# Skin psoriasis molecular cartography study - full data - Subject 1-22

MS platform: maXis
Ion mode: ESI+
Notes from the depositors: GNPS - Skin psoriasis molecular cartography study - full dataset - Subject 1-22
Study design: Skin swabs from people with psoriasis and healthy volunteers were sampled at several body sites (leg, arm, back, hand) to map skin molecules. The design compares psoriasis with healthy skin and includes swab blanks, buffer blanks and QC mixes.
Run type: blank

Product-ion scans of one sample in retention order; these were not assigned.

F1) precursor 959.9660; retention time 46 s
abundant: 959.9638 | less abundant: 107.0601; 922.0212; 958.0000 | low abundance: 561.9327; 599.5471; 678.9398; 863.4205; 921.9795

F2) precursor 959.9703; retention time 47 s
abundant: 959.9672 | less abundant: 510.4272; 826.0244; 957.9922 | low abundance: 334.0036; 543.3344; 657.4924; 786.3568

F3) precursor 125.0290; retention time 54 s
abundant: 84.9635

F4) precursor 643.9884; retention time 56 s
abundant: 323.0282; 332.0619; 351.0717; 434.8545; 475.8918 | less abundant: 510.8229; 616.8425

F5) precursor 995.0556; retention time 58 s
abundant: 922.0033 | less abundant: 923.0119; 924.0138 | low abundance: 259.7447; 319.9318; 350.9638; 416.9214; 454.9353; 545.9506; 565.9611; 614.6761; 622.0281; 678.8776; 704.7587; 709.7390; 749.9797; 789.9614; 790.0187; 791.0109; 809.0028; 881.9442; 890.9731; 922.1147; 964.1085

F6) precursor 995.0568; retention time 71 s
abundant: 922.0035 | less abundant: 789.9760; 923.0180; 925.0073 | low abundance: 250.9023; 261.0499; 299.9275; 341.9479; 411.9348; 453.9363; 644.0237; 677.9891; 738.9559; 761.3274; 798.8330; 808.0048; 813.0431; 922.9514; 923.0867; 923.9958; 925.0680

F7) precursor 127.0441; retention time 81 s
abundant: 84.9547

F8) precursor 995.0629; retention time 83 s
abundant: 922.0080 | less abundant: 789.9969; 923.0197; 924.0176 | low abundance: 76.0755; 149.0749; 248.9991; 321.9261; 342.9170; 356.6841; 433.9479; 459.9109; 545.9666; 565.9738; 619.8132; 657.9786; 678.9933; 735.9703; 808.0012; 822.9545; 847.7434; 854.7845; 921.9012; 922.3073; 922.5813; 923.5621; 924.9920; 947.2753

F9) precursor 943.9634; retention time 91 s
abundant: 389.9991; 424.8159; 728.7911

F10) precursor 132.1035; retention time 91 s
abundant: 132.1024 | less abundant: 105.0308; 113.9606

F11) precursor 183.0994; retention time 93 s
abundant: 113.9649; 159.9689; 183.1023 | less abundant: 95.0796; 97.9695; 100.1111; 125.0287; 131.9751; 161.1012; 177.9773

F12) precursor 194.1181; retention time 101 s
abundant: 194.1143 | less abundant: 107.0483; 170.9688; 175.1316 | low abundance: 107.0789

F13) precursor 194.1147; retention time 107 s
abundant: 194.1182 | low abundance: 166.0414; 166.9890; 169.9564; 175.9682; 176.9720; 179.0988

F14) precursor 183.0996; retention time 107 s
abundant: 183.1004 | less abundant: 159.9680 | low abundance: 97.9638; 131.9706; 137.0918; 141.9615; 143.0755; 165.0788; 177.9817

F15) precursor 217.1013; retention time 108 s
abundant: 217.1037 | less abundant: 123.0869; 131.9785; 173.0780; 181.1024; 199.1405 | low abundance: 210.9737

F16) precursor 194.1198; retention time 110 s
abundant: 194.1212 | less abundant: 118.9323; 130.9669; 166.1229

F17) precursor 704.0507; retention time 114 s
abundant: 644.0140 | less abundant: 316.9017; 454.1371; 497.1339; 510.6694; 518.7021; 518.9272; 580.0103; 591.7308; 622.0505; 645.0178; 669.1492 | low abundance: 502.9970; 539.9941; 598.0698; 603.0084

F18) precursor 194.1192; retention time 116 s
abundant: 194.1166 | less abundant: 85.1029; 137.1764; 163.0406; 165.0974 | low abundance: 170.9709; 177.1043

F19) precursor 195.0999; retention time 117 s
abundant: 124.9930; 133.0815; 155.9817; 163.0404; 177.1325; 179.0324; 195.1035 | less abundant: 108.8577

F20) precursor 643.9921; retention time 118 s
abundant: 310.9109; 316.1877; 394.9044; 434.1612; 518.9315 | less abundant: 640.2902

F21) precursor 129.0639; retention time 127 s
abundant: 84.0431; 84.0823; 88.9574; 129.0647

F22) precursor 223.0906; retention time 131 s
abundant: 223.0932 | less abundant: 109.0640; 129.9807 | low abundance: 97.9640; 182.9084; 195.1782; 199.0695

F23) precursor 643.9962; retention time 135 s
abundant: 125.0346; 297.9627; 344.9111; 428.9756; 453.1149; 560.1917 | less abundant: 283.0547; 409.8154; 437.3181; 440.8282; 506.8027; 623.1923

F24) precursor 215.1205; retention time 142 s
abundant: 215.1239 | less abundant: 173.0820; 181.1175; 199.1723 | low abundance: 193.9463; 199.0969; 211.0509

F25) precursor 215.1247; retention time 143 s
abundant: 215.1243 | less abundant: 193.0018; 197.1243; 199.1034 | low abundance: 126.9871; 155.0745; 188.9711

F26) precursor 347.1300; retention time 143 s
abundant: 185.0807 | less abundant: 167.0475; 186.0961; 195.0984; 241.1102 | low abundance: 255.0528; 311.0539; 327.6517

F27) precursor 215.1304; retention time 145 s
abundant: 155.0754; 158.0296; 192.9607; 199.0951 | less abundant: 156.0141; 162.0031; 198.0775

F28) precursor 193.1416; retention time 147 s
abundant: 169.9726 | less abundant: 135.1195

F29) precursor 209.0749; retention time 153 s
abundant: 209.0769 | less abundant: 163.0739; 187.0091; 189.0524 | low abundance: 116.0228; 116.0827

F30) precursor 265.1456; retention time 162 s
abundant: 171.0814; 175.0956; 193.0867 | less abundant: 182.9999; 234.0139; 244.0311; 246.1280

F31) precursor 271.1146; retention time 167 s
abundant: 271.1105 | less abundant: 157.0917; 253.1676; 254.1471 | low abundance: 133.0950; 249.0635; 255.2252; 268.9088

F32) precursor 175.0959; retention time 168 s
abundant: 175.0937 | less abundant: 111.0814; 148.0236; 159.1017 | low abundance: 158.0011; 158.0881; 172.0530

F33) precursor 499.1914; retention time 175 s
abundant: 499.1981 | less abundant: 151.0410; 153.0148; 237.1089; 241.0701; 297.1277; 380.4010; 386.1026; 396.9273 | low abundance: 272.9969; 313.0921; 381.9997; 416.8945; 432.8210; 458.3036; 479.9879; 483.0229

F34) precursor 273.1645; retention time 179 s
abundant: 273.1637 | less abundant: 113.0594; 168.0802; 190.0994; 225.1483; 237.0585; 242.2107; 249.0992; 257.1251 | low abundance: 206.7971

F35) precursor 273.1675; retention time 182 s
abundant: 273.1674 | less abundant: 96.0925; 115.9974; 131.0369; 158.0633; 221.1215; 257.2122 | low abundance: 185.1642; 233.0307; 271.1448

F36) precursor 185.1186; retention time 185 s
abundant: 163.1161; 167.0522 | less abundant: 108.0963; 127.0952; 177.0121; 181.1226

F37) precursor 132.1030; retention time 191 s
abundant: 86.0959; 132.1024 | less abundant: 88.0109; 117.9543; 130.1575

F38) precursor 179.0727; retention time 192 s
abundant: 179.0706 | less abundant: 112.0730; 129.9719; 147.0427; 151.1078; 152.0759; 161.0632

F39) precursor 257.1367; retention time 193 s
abundant: 257.1358 | less abundant: 103.0779; 112.0937; 125.1366; 149.0962; 159.1283; 165.1607; 167.1059; 211.1374; 239.0650

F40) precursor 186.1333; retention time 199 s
abundant: 163.1171; 181.1283; 186.1302 | less abundant: 113.0633; 144.9926; 163.9422; 182.1243 | low abundance: 162.9046; 164.1229

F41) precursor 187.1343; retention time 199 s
abundant: 163.1148 | less abundant: 146.1004; 178.0207; 181.1230; 182.1251 | low abundance: 76.0232; 112.0501; 127.0965; 129.0907; 147.1094; 165.1073; 171.0762; 177.0180

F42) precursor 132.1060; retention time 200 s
abundant: 87.0971

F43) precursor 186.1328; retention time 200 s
abundant: 163.1156; 186.1342 | less abundant: 121.0675; 163.9590; 167.0613; 181.1233 | low abundance: 131.0848; 146.1061

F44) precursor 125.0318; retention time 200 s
abundant: 84.9596; 97.0034; 97.0636; 102.9624

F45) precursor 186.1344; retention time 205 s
abundant: 163.1158; 181.1288; 186.1310 | less abundant: 83.0221; 87.0304; 123.9390; 145.1099; 164.1264; 169.1221 | low abundance: 127.0895

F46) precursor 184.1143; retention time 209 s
abundant: 161.1002; 184.1135 | less abundant: 97.9689; 117.9757; 125.0855; 143.0856; 153.0486; 179.1124; 179.9796; 180.1128 | low abundance: 141.9589; 163.1100; 168.0978

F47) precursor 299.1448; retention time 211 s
abundant: 257.2482; 299.1475 | less abundant: 139.0325; 161.0191; 177.0440; 181.1174; 183.0957; 188.1506; 231.1308; 239.2404; 240.9590; 259.2557; 261.0400; 263.1212; 275.2568; 276.2449; 277.0059; 281.1831; 283.1431; 283.1588; 297.1318; 297.2696 | low abundance: 131.0774; 165.0775; 240.2359; 258.2440; 275.0722

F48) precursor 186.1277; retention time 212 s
abundant: 163.1140 | less abundant: 79.0193; 181.1255; 186.1276 | low abundance: 127.0921; 145.1022; 159.9618; 163.9465; 164.1172; 179.8272

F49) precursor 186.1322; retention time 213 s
abundant: 181.1272; 186.1326 | less abundant: 96.0120; 139.9964; 163.1151; 181.9484 | low abundance: 127.9287; 169.0890; 179.1085

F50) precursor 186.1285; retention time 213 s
abundant: 163.1172; 186.1319 | less abundant: 127.0955; 135.0870; 141.0096; 145.0993; 147.0814; 164.0251; 164.1191; 181.1267; 182.1237 | low abundance: 159.0028

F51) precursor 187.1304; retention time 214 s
abundant: 163.1136; 181.1228 | less abundant: 127.0909; 143.0847; 145.1054; 153.0900; 164.1250; 165.1078; 181.9498 | low abundance: 182.1799
